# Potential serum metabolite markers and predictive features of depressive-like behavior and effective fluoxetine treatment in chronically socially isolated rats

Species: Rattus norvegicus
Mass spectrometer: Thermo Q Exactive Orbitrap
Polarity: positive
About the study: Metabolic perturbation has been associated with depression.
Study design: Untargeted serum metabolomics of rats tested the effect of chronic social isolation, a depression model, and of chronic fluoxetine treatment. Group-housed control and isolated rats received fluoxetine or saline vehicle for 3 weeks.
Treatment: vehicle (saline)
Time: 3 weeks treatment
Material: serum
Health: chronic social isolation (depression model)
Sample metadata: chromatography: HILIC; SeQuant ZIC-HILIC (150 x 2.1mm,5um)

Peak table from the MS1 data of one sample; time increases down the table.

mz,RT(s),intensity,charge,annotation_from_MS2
83.060,719,8.5e7,1,
359.091,719,1.7e7,-,
259.027,719,1.0e7,-,
327.014,719,9.7e6,1,
81.045,719,7.2e6,-,
76.039,719,6.3e6,1,
131.053,719,5.0e6,1,
147.076,722,1.5e8,1,Glutamine; C5H10N2O3 [M+H]+
84.044,722,8.5e6,1,C4H6NO+
84.064,722,3.8e6,-,
95.060,722,3.1e6,-,C5H7N2+
151.047,722,1.8e6,-,
166.053,725,8.5e6,1,C5H12NO3S+
188.035,725,3.2e6,-,
210.017,725,2.2e6,-,
106.050,729,1.5e7,-,
118.086,729,4.5e6,1,
116.070,729,3.9e6,-,C5H10NO2+
132.102,729,3.4e6,1,C6H14NO2+
106.050,732,7.2e7,1,
83.060,732,6.0e7,-,
133.061,732,2.8e7,1,
212.100,732,5.2e6,-,
150.014,732,4.3e6,-,
190.118,732,3.5e6,-,
177.024,732,3.5e6,-,
88.039,732,3.3e6,1,
110.057,732,2.3e6,-,
60.045,732,2.3e6,-,
155.042,732,2.1e6,-,
81.045,742,6.3e6,-,
134.045,742,2.9e6,1,C4H7NO4 [M+H]+
81.045,752,7.2e6,1,C4H5N2+
104.107,755,2.5e6,-,
129.102,758,3.7e6,1,C6H13N2O+
205.081,758,2.8e6,1,Glutamylglycine; C7H12N2O5 [M+H]+
113.107,758,1.8e6,1,C6H13N2+
83.060,765,7.4e7,1,
176.103,765,6.3e7,1,Citrulline; C6H13N3O3 [M+H]+
159.076,765,4.2e7,1,
198.085,765,1.7e7,1,C6H13N3NaO3+
113.071,765,3.3e6,-,
84.064,768,3.4e6,-,
122.081,768,3.1e6,-,
83.060,778,5.9e7,-,
216.063,781,4.0e6,1,
276.118,781,2.3e6,1,
83.060,788,6.0e7,-,
90.055,788,2.4e6,-,
100.076,798,3.0e6,-,C5H10NO+
132.102,798,2.8e6,-,
255.064,801,2.3e6,-,
118.086,815,2.7e6,-,C5H12NO2+
132.102,815,2.5e6,-,
81.045,835,6.7e6,1,
245.186,835,1.9e6,1,C12H25N2O3+
258.110,838,3.0e8,1,C8H21NO6P+
515.212,838,1.1e7,1,C16H41N2O12P2+
537.194,838,1.1e7,1,C16H40N2NaO12P2+
104.107,838,3.7e6,1,
184.073,838,3.5e6,1,C5H15NO4P+
794.295,838,1.8e6,1,
83.060,841,9.2e7,1,
280.091,841,2.3e7,1,Glycero-3-phosphocholine; C8H20NO6P [M+Na]+
132.102,841,2.4e6,-,
90.055,841,1.9e6,-,
100.076,845,3.1e6,-,
118.086,845,2.5e6,-,C5H12NO2+
83.060,851,6.7e7,-,
83.060,861,5.2e7,-,
74.096,878,1.8e6,-,
81.045,881,6.4e6,-,
83.060,888,6.2e7,1,
203.150,894,1.1e7,1,C8H18N4O2 [M+H]+
100.076,898,3.1e6,-,C5H10NO+
95.060,898,2.6e6,-,C5H7N2+
104.107,898,1.8e6,-,C5H14NO [M]+
81.045,901,5.6e6,1,
151.035,911,2.5e6,1,
74.096,911,2.0e6,-,
84.064,914,2.7e6,-,
188.139,921,1.5e7,1,NIL; C8H17N3O2 [M+H]+
81.045,940,4.4e6,-,
83.060,944,5.7e7,-,
174.123,947,6.1e6,1,
189.134,947,2.5e6,1,C7H17N4O2+
124.087,950,1.8e6,1,
170.092,953,1.5e7,1,
124.087,957,3.7e6,1,
156.076,970,1.4e8,1,
83.060,970,7.5e7,1,
110.071,970,3.4e7,1,C5H8N3+
165.088,970,2.6e7,-,
118.079,970,8.7e6,-,
178.058,970,3.6e6,1,
118.086,976,2.1e6,-,C5H12NO2+
161.128,983,5.5e6,1,N-Methyllysine; C7H16N2O2 [M+H]+
175.143,986,5.9e6,1,C8H19N2O2+
83.060,990,6.8e7,1,
349.229,990,2.8e6,1,C12H29N8O4+
130.097,990,2.4e6,1,
197.100,990,1.9e6,1,
175.119,993,1.6e8,1,Arginine; C6H14N4O2 [M+H]+
185.127,993,1.2e7,-,
100.075,993,3.6e6,-,
176.116,993,2.5e6,1,
158.092,993,2.2e6,-,
170.092,1000,3.2e7,1,C7H12N3O2+
191.139,1000,2.7e6,1,C8H19N2O3+
84.081,1009,3.7e6,-,C5H10N+
147.113,1016,1.9e8,1,
130.086,1016,9.4e7,1,C6H12NO2+
83.060,1016,6.8e7,-,
155.127,1016,7.1e6,-,
81.045,1016,5.1e6,-,
129.102,1016,3.5e6,1,
137.103,1016,3.0e6,-,
104.107,1016,1.8e6,-,C5H14NO [M]+
83.060,1026,5.8e7,-,
246.181,1026,6.4e6,1,
74.096,1026,2.2e6,-,
132.102,1026,1.8e6,-,
241.129,1029,1.9e6,1,C10H17N4O3+
133.097,1036,6.3e7,1,
116.070,1036,3.3e7,1,C5H10NO2+
115.086,1036,6.6e6,1,C5H11N2O+
81.045,1036,4.8e6,-,C4H5N2+
70.065,1036,4.7e6,1,
134.100,1036,3.4e6,1,
130.086,1036,3.0e6,-,C6H12NO2+
189.159,1039,6.8e7,1,Nepsilon;nepsilon;nepsilon-trimethyllysine; C9H20N2O2 [M+H]+
83.060,1042,5.5e7,1,C4H7N2+
84.064,1062,2.3e6,-,
100.076,1069,3.2e6,-,
83.060,1072,5.1e7,-,
74.096,1082,2.2e6,-,
83.060,1088,4.1e7,1,
309.165,1088,1.8e6,1,
83.060,1092,4.8e7,1,
81.045,1092,4.4e6,-,
100.076,1092,3.5e6,-,C5H10NO+
123.085,1095,2.2e6,-,
81.045,1122,4.3e6,-,C4H5N2+
74.096,1122,2.2e6,-,
84.064,1125,2.2e6,-,
100.076,1158,5.3e6,-,C5H10NO+
74.096,1158,2.3e6,-,
95.060,1178,4.0e6,1,
83.060,1184,5.4e7,-,
112.087,1184,5.3e7,1,Histamine; C5H9N3 [M+H]+
74.096,1191,2.0e6,-,
83.060,1204,4.7e7,1,
74.096,1204,2.4e6,1,
104.107,1204,1.9e6,-,C5H14NO [M]+
167.012,1207,9.4e6,1,
181.028,1207,2.4e6,1,
123.085,1207,2.3e6,-,
208.039,1207,1.9e6,1,
83.060,1211,4.9e7,1,
81.045,1211,4.4e6,-,
74.096,1221,2.2e6,-,
83.060,1244,4.3e7,-,
100.076,1247,3.7e6,-,C5H10NO+
74.096,1257,2.3e6,-,
104.107,1257,1.9e6,-,
83.060,1260,4.9e7,-,
123.085,1260,2.3e6,-,
84.064,1270,2.4e6,-,
81.045,1276,4.4e6,-,
72.081,1290,2.3e6,1,
89.107,1290,1.8e6,1,
104.107,1293,1.9e6,-,C5H14NO [M]+
74.096,1306,2.2e6,-,
100.076,1313,3.8e6,-,C5H10NO+
81.045,1319,3.8e6,-,
104.107,1323,2.2e6,-,C5H14NO [M]+
83.060,1336,4.7e7,-,
83.060,1352,3.0e7,-,
81.045,1359,4.3e6,-,
100.075,1359,4.0e6,-,C5H10NO+
104.107,1359,2.3e6,-,C5H14NO [M]+
74.096,1359,2.2e6,-,
83.060,1369,5.0e7,-,
123.085,1369,2.3e6,-,
182.985,1372,8.1e6,1,
197.000,1372,4.8e6,1,
154.990,1379,3.6e6,1,
83.060,1382,4.1e7,-,
100.076,1385,3.8e6,-,C5H10NO+
83.060,1389,5.1e7,-,
81.045,1392,4.2e6,1,
74.096,1392,2.2e6,-,
104.107,1392,1.8e6,-,
83.060,1412,4.5e7,-,
100.076,1412,3.9e6,-,C5H10NO+
123.085,1415,2.3e6,1,
104.107,1415,1.9e6,-,
83.060,1438,4.8e7,-,
81.045,1445,2.9e6,-,
84.064,1455,2.4e6,-,
